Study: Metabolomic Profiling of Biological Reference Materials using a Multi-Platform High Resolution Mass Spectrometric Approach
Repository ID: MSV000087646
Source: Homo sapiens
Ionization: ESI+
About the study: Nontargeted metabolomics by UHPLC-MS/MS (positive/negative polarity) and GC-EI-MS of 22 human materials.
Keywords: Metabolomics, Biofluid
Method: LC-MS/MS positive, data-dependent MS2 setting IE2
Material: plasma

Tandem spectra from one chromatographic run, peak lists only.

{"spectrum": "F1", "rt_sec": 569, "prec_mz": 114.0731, "peak_list": [[108.9581,17],[93.0365,1],[91.0572,59],[90.9475,67],[86.0963,1],[86.0712,1],[80.0343,2],[79.0210,1],[73.0467,16],[72.9370,100],[72.0807,2],[71.0290,5],[69.0699,9],[68.0496,1],[55.9347,1]]}

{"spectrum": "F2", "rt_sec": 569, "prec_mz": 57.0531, "peak_list": [[57.0531,100],[53.0025,2]]}

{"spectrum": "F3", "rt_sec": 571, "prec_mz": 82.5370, "peak_list": [[80.0577,3],[80.0343,33],[77.0083,10],[71.0291,100],[69.0268,4],[62.0236,4],[60.0217,8],[58.9980,10],[56.9650,2],[56.0497,2],[55.9243,2],[55.0545,24],[55.0182,2],[53.0457,2],[53.0388,2],[53.0025,8]]}

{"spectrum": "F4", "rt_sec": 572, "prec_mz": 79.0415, "peak_list": [[79.0416,100],[76.5151,10],[71.0128,3],[67.5099,9],[64.0183,1],[61.0397,1],[60.0209,1],[56.9650,34],[55.0181,16],[54.0103,2],[53.9977,3],[53.0389,2],[53.0025,52],[52.0311,10],[51.0233,2],[50.0155,1]]}

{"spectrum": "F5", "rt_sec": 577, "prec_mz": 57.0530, "peak_list": [[57.0531,100],[53.0025,1]]}

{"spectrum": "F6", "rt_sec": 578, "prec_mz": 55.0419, "peak_list": [[55.0419,100],[53.0389,95],[53.0025,45],[51.9795,2],[51.0232,5]]}

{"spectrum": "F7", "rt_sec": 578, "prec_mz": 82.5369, "peak_list": [[80.0573,4],[80.0343,45],[78.0086,3],[77.0082,15],[71.0290,100],[69.0268,3],[64.0869,2],[62.0238,3],[60.0218,7],[58.9979,13],[56.9650,5],[55.0545,24],[55.0181,2],[53.0025,6]]}

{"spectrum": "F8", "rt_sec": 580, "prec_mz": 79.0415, "peak_list": [[79.0415,100],[76.5151,12],[73.8794,1],[73.0283,1],[71.0126,2],[70.9119,1],[67.5098,9],[64.0181,1],[58.0376,1],[56.9650,38],[55.0181,17],[54.0103,2],[53.9977,2],[53.0388,1],[53.0025,50],[52.0310,10],[51.0231,1],[50.0154,2]]}

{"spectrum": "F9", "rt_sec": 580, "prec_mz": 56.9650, "peak_list": [[56.9650,100],[53.0025,2]]}

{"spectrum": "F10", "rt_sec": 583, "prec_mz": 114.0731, "peak_list": [[108.9581,18],[93.0366,2],[91.0572,74],[90.9475,65],[86.0711,1],[81.0001,1],[80.0342,2],[73.0467,18],[72.9370,100],[72.0807,4],[71.0290,4],[69.0699,8],[68.0496,2],[55.9346,1]]}

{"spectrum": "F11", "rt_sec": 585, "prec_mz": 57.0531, "peak_list": [[57.0531,100],[53.0025,2]]}

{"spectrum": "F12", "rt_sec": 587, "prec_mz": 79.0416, "peak_list": [[79.0416,100],[76.5151,8],[71.0127,2],[67.5099,8],[64.0183,1],[63.9976,1],[61.0398,1],[58.5048,1],[56.9650,30],[55.0181,14],[54.0103,2],[53.9977,2],[53.0387,2],[53.0025,55],[52.0311,8],[51.0232,1],[50.0154,2]]}

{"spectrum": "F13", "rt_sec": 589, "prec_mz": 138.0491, "peak_list": [[130.9818,2],[128.9505,91],[125.9606,2],[122.0330,2],[121.0285,4],[114.9708,4],[110.0598,4],[106.9785,4],[96.0886,2],[95.0571,2],[91.1131,18],[90.9478,3],[88.9683,20],[82.0731,3],[70.9580,3],[60.9738,2],[55.9347,100]]}

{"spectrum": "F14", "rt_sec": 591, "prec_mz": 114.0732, "peak_list": [[108.9581,16],[93.0365,2],[91.0573,78],[90.9476,63],[86.0710,2],[79.0209,1],[73.0467,21],[72.9371,100],[72.0808,4],[72.0442,2],[71.0290,4],[69.0699,22],[68.0496,2],[58.0289,1],[55.9346,2]]}

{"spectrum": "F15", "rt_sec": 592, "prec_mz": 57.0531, "peak_list": [[57.0531,100],[53.0025,2]]}

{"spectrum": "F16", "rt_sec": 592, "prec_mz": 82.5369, "peak_list": [[80.0575,5],[80.0343,45],[78.0089,3],[77.0083,15],[71.0290,100],[69.0270,5],[64.9789,4],[62.0239,3],[60.0217,7],[59.9987,4],[58.9980,11],[56.9651,4],[55.0545,27],[53.0025,8]]}

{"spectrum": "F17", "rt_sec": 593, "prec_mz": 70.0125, "peak_list": [[67.5099,20],[58.5048,4],[57.3638,3],[56.9650,100]]}

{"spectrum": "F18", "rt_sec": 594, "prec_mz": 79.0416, "peak_list": [[79.0416,100],[76.5151,13],[74.9753,1],[73.0283,1],[71.0127,2],[67.5099,11],[64.0182,1],[56.9650,33],[55.0181,15],[54.0103,1],[53.9977,2],[53.0388,2],[53.0025,55],[52.0311,10],[51.0232,2],[50.0155,2]]}

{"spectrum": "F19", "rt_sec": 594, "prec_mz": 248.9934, "peak_list": [[203.0504,9],[203.0008,100],[162.0549,22],[160.0631,33],[135.1410,6],[134.0233,21],[132.0444,22],[120.0444,17],[116.0494,15],[107.0477,64],[61.0014,6]]}

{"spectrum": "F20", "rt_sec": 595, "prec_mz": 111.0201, "peak_list": [[109.0276,7],[106.0146,14],[103.9607,3],[97.0094,100],[88.0041,76],[83.0602,3],[78.9984,3],[77.0126,5],[57.9351,2],[56.9650,2],[55.0545,4]]}

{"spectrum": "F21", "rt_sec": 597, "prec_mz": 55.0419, "peak_list": [[55.0419,100],[53.0389,79],[53.0025,43],[51.0234,3]]}

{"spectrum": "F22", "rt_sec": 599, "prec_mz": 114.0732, "peak_list": [[109.0676,1],[108.9581,15],[93.0366,2],[91.0573,92],[91.0009,2],[90.9476,65],[86.0711,2],[86.0599,1],[80.9999,1],[80.0343,4],[79.0209,2],[73.0467,24],[72.9371,100],[72.0808,4],[71.0291,11],[69.0700,2],[68.0494,2],[55.9347,1]]}

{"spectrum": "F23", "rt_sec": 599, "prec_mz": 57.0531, "peak_list": [[57.0531,100],[53.0025,1]]}

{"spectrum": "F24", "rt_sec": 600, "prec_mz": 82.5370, "peak_list": [[80.0578,3],[80.0342,49],[77.0083,12],[73.1077,3],[71.0291,100],[69.0266,5],[66.9910,2],[62.0236,2],[60.0219,3],[58.9980,12],[56.9650,5],[55.0545,27],[53.0025,4]]}

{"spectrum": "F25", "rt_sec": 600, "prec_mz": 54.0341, "peak_list": [[54.0341,100],[52.0185,6],[50.0524,1]]}

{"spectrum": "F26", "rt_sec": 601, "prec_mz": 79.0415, "peak_list": [[79.0415,100],[76.5151,9],[74.9376,1],[71.0128,3],[67.5099,9],[64.0182,2],[57.9348,1],[56.9650,30],[55.0181,15],[54.0103,2],[53.9976,2],[53.0025,56],[52.0311,12],[51.0232,2],[50.0154,1]]}

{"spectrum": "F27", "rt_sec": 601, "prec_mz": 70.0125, "peak_list": [[68.0495,4],[67.5100,33],[56.9650,100],[53.0026,3]]}

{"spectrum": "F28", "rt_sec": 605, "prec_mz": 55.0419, "peak_list": [[55.0419,100],[53.0389,75],[53.0025,41],[51.0232,3],[50.0562,1],[50.0155,1]]}

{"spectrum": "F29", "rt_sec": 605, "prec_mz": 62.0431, "peak_list": [[62.0431,100],[59.5213,10],[57.0791,4]]}

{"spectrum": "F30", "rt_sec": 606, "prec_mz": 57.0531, "peak_list": [[57.0531,100],[53.0025,2]]}

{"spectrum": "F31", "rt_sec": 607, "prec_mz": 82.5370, "peak_list": [[80.0572,4],[80.0343,50],[77.0083,9],[71.0291,100],[69.0268,7],[60.0217,10],[58.9980,13],[56.9650,5],[55.0545,40],[55.0180,3],[53.0025,6]]}

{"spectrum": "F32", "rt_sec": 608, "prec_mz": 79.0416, "peak_list": [[79.0415,100],[76.5151,10],[71.0127,3],[67.5099,9],[64.0182,2],[63.9978,1],[61.0397,1],[56.9650,25],[55.0181,15],[54.0102,1],[53.9977,2],[53.0389,1],[53.0025,52],[52.0311,9],[51.0232,2],[50.0154,2]]}

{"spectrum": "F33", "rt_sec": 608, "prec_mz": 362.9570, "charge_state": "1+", "peak_list": [[362.9573,34],[237.0065,6],[220.0035,75],[188.0315,100],[184.0722,3],[173.0441,11],[129.9663,2]]}

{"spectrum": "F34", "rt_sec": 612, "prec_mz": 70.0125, "peak_list": [[68.0496,3],[67.5099,27],[63.4924,4],[60.7630,3],[58.5046,3],[57.9691,3],[56.9650,100]]}

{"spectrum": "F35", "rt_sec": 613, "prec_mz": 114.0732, "peak_list": [[109.0679,2],[108.9581,14],[93.0365,2],[91.0572,100],[91.0009,2],[90.9475,58],[86.0711,2],[80.0343,5],[79.0209,2],[75.0259,1],[73.0467,28],[72.9370,87],[72.0807,4],[71.0290,11],[69.0698,2],[68.0495,2],[62.9898,1],[61.0106,2]]}

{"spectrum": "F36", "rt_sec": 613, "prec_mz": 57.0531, "peak_list": [[57.0531,100],[53.0025,2]]}

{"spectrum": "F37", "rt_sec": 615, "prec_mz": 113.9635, "peak_list": [[113.9636,10],[109.0679,2],[108.9582,13],[93.0367,2],[91.0572,100],[90.9476,50],[86.0711,2],[86.0598,1],[80.0343,1],[79.0209,2],[73.0467,25],[72.9371,76],[72.0808,3],[71.0291,3],[69.0698,2],[68.0495,2],[62.9898,1],[61.0106,1]]}

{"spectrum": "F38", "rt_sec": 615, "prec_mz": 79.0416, "peak_list": [[79.0415,100],[77.0395,1],[76.5150,6],[71.0126,3],[67.5099,8],[64.0181,1],[56.9650,27],[55.0181,17],[54.0103,2],[53.9977,2],[53.0388,1],[53.0025,55],[52.0311,9],[51.0232,2],[50.0154,2]]}

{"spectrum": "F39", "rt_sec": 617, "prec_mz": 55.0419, "peak_list": [[55.0419,100],[53.0389,77],[53.0025,38],[52.0183,1],[51.0233,3]]}

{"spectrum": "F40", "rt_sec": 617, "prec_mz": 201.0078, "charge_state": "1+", "peak_list": [[166.0777,100],[165.0697,29]]}

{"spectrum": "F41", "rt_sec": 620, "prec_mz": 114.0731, "peak_list": [[109.0678,2],[108.9581,14],[93.0365,2],[91.0572,100],[91.0009,2],[90.9475,51],[86.0712,2],[81.0003,1],[80.0343,5],[79.0209,2],[73.0467,24],[72.9370,83],[72.0807,3],[71.0291,9],[68.0496,2],[62.9899,1],[61.0105,1]]}

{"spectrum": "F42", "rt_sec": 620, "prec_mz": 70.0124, "peak_list": [[67.5099,28],[66.5840,3],[58.5049,4],[56.9650,100],[51.0318,3]]}

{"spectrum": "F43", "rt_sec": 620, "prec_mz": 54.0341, "peak_list": [[54.0341,100],[52.0185,7]]}

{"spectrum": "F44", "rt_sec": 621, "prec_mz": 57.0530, "peak_list": [[57.0530,100],[53.0024,1]]}

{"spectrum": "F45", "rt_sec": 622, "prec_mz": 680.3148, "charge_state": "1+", "peak_list": [[680.3164,14],[662.3067,5],[644.3358,1],[626.3234,1],[258.1094,2],[184.0730,100],[124.9992,1],[104.1068,14],[92.0795,1],[86.0963,3]]}

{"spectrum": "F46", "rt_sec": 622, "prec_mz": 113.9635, "peak_list": [[113.9635,10],[109.0678,1],[108.9580,14],[93.0363,2],[91.0572,100],[91.0008,1],[90.9475,52],[86.0710,2],[81.0000,1],[80.0341,1],[79.0208,2],[73.0467,24],[72.9370,77],[72.0808,3],[71.0291,3],[68.0494,2],[55.9345,1]]}

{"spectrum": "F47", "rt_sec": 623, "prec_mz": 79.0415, "peak_list": [[79.0415,100],[77.0128,1],[76.5150,7],[74.9751,1],[71.0126,3],[67.5098,8],[64.0182,2],[58.5047,1],[56.9650,30],[55.0181,17],[54.0103,2],[53.9976,2],[53.0388,3],[53.0025,56],[52.0310,9],[51.0232,3],[50.0154,2]]}

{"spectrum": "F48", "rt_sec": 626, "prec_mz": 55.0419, "peak_list": [[55.0419,100],[53.0389,71],[53.0025,35],[51.0235,3]]}

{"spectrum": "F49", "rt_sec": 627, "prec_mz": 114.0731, "peak_list": [[114.0734,3],[109.0678,2],[108.9581,13],[93.0364,2],[91.0572,100],[91.0011,2],[90.9475,53],[86.0711,2],[81.0002,1],[80.0343,2],[79.0209,2],[73.0467,25],[72.9370,76],[72.0807,3],[71.0290,4],[69.0699,1],[68.0495,2],[55.9346,1]]}

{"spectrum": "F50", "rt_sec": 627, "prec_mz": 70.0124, "peak_list": [[68.0497,4],[67.5100,31],[62.5788,3],[58.5047,5],[56.9650,100],[55.6850,2]]}

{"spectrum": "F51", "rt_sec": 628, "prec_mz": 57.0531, "peak_list": [[57.0531,100],[53.0026,1]]}

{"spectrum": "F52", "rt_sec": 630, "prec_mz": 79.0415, "peak_list": [[79.0415,100],[76.5150,10],[71.0126,3],[67.5099,6],[64.9892,1],[64.0180,1],[56.9650,28],[55.0181,15],[54.0223,1],[54.0102,2],[53.9977,2],[53.0388,2],[53.0025,53],[52.0310,9],[52.0185,1],[51.0232,2],[50.0154,2]]}

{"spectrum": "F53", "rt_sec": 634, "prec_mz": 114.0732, "peak_list": [[109.0677,2],[108.9582,12],[93.0364,2],[91.0572,100],[91.0012,1],[90.9475,47],[86.0711,2],[81.0002,1],[80.0343,4],[79.0208,2],[73.0467,25],[72.9371,68],[72.0807,3],[71.0290,10],[68.0495,2],[62.9897,1],[61.0106,1],[55.9345,1]]}

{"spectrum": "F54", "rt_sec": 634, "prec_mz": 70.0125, "peak_list": [[67.5099,23],[56.9650,100]]}

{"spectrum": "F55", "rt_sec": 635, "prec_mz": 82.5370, "peak_list": [[80.0342,34],[77.0083,10],[72.9485,2],[71.0291,100],[69.0272,2],[60.0448,2],[60.0218,3],[59.9989,2],[58.9979,10],[56.9650,4],[55.0545,20],[53.0025,6]]}

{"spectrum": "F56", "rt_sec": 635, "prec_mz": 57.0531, "peak_list": [[57.0531,100],[53.0025,1]]}

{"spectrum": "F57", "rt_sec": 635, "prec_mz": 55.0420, "peak_list": [[55.0419,100],[53.0389,67],[53.0025,38],[51.0233,2]]}

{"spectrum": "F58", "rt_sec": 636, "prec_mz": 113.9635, "peak_list": [[113.9635,9],[108.9581,11],[93.0364,2],[91.0572,100],[91.0009,2],[90.9476,43],[86.0713,1],[81.0002,1],[80.0344,2],[79.0209,2],[75.0260,1],[73.0467,24],[72.9371,63],[72.0807,2],[71.0291,4],[69.0699,1],[68.0494,2],[62.9899,1]]}

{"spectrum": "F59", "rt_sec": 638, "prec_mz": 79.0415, "peak_list": [[79.0415,100],[76.5151,8],[73.0282,1],[71.0128,3],[67.5099,6],[64.0182,1],[58.5049,1],[56.9650,23],[55.0181,16],[54.0103,2],[53.9978,1],[53.9073,1],[53.0388,1],[53.0025,54],[52.0311,9],[52.0186,1],[51.0232,2],[50.0154,2]]}

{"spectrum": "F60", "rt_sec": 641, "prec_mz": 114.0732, "peak_list": [[114.0734,3],[108.9581,10],[93.0364,2],[91.0572,100],[90.9475,40],[86.0712,2],[81.0003,1],[80.0343,4],[79.0209,2],[75.0260,1],[73.0467,25],[72.9370,59],[72.0808,3],[71.0290,9],[69.0698,1],[68.0495,2],[62.9898,1],[55.9346,1]]}

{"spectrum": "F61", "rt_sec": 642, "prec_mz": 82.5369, "peak_list": [[80.0577,3],[80.0343,55],[77.0083,16],[71.0291,100],[69.0269,5],[62.0238,5],[60.0219,4],[58.9980,15],[56.9651,4],[55.9695,2],[55.0545,31],[53.0025,7]]}

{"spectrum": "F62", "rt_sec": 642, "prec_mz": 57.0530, "peak_list": [[57.0531,100],[53.0025,1]]}

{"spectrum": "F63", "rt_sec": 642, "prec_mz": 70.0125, "peak_list": [[67.5099,30],[65.7133,3],[61.4875,3],[58.0819,4],[56.9650,100],[54.2903,3],[53.0025,4]]}

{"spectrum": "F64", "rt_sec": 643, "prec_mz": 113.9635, "peak_list": [[113.9634,7],[109.0678,2],[108.9581,8],[93.0366,2],[91.0572,100],[91.0008,1],[90.9475,37],[86.0711,1],[81.0001,1],[80.0343,3],[79.0209,1],[75.0259,1],[73.0467,27],[72.9370,55],[72.0806,3],[71.0291,5],[68.0495,2],[62.9898,1]]}

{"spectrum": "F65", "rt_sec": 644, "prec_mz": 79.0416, "peak_list": [[79.0415,100],[76.5150,7],[73.0281,1],[71.0127,2],[67.5099,6],[64.0183,1],[61.0397,1],[60.0205,1],[56.9650,25],[55.0181,14],[54.0102,2],[53.9977,1],[53.0389,2],[53.0025,53],[52.0311,9],[52.0185,1],[51.0233,2],[50.0154,2]]}

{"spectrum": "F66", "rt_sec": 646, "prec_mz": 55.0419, "peak_list": [[55.0419,100],[53.0389,72],[53.0025,37],[51.0232,4]]}

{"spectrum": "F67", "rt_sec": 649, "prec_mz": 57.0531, "peak_list": [[57.0531,100],[53.0025,1]]}

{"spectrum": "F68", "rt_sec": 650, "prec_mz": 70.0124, "peak_list": [[68.0498,3],[67.5100,28],[66.8767,3],[56.9650,100],[54.3021,3],[53.0388,4]]}

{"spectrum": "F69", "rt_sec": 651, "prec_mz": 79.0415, "peak_list": [[79.0415,100],[76.5150,8],[74.9376,1],[71.0127,3],[67.5099,6],[64.0183,1],[61.0399,1],[58.5047,1],[57.9350,1],[56.9650,25],[55.0181,15],[54.0103,2],[53.9976,1],[53.0389,2],[53.0025,55],[52.0310,9],[51.0233,2],[50.0153,2]]}

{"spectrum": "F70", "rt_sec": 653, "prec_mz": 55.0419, "peak_list": [[55.0419,100],[53.0389,62],[53.0025,34],[51.0233,3]]}

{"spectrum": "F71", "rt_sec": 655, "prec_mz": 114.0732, "peak_list": [[109.0676,1],[108.9582,10],[93.0365,2],[92.0523,1],[91.0572,100],[91.0010,2],[90.9475,41],[86.0709,2],[81.0001,1],[80.0343,5],[79.0209,2],[73.0467,27],[72.9370,62],[72.0808,3],[71.0290,12],[69.0699,1],[68.0494,1],[62.9898,2]]}

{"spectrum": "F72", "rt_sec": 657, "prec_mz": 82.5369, "peak_list": [[80.0574,4],[80.0342,53],[77.0167,2],[77.0083,9],[73.0649,3],[71.0290,100],[69.0267,3],[62.0238,3],[60.0446,3],[59.9990,2],[58.9979,8],[56.9649,7],[55.0545,32],[53.0025,5]]}

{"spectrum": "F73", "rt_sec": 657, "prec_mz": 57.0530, "peak_list": [[57.0530,100],[53.0024,1]]}

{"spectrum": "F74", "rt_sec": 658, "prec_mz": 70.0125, "peak_list": [[67.5100,31],[58.5046,3],[56.9650,100],[52.8961,3],[51.6533,4]]}
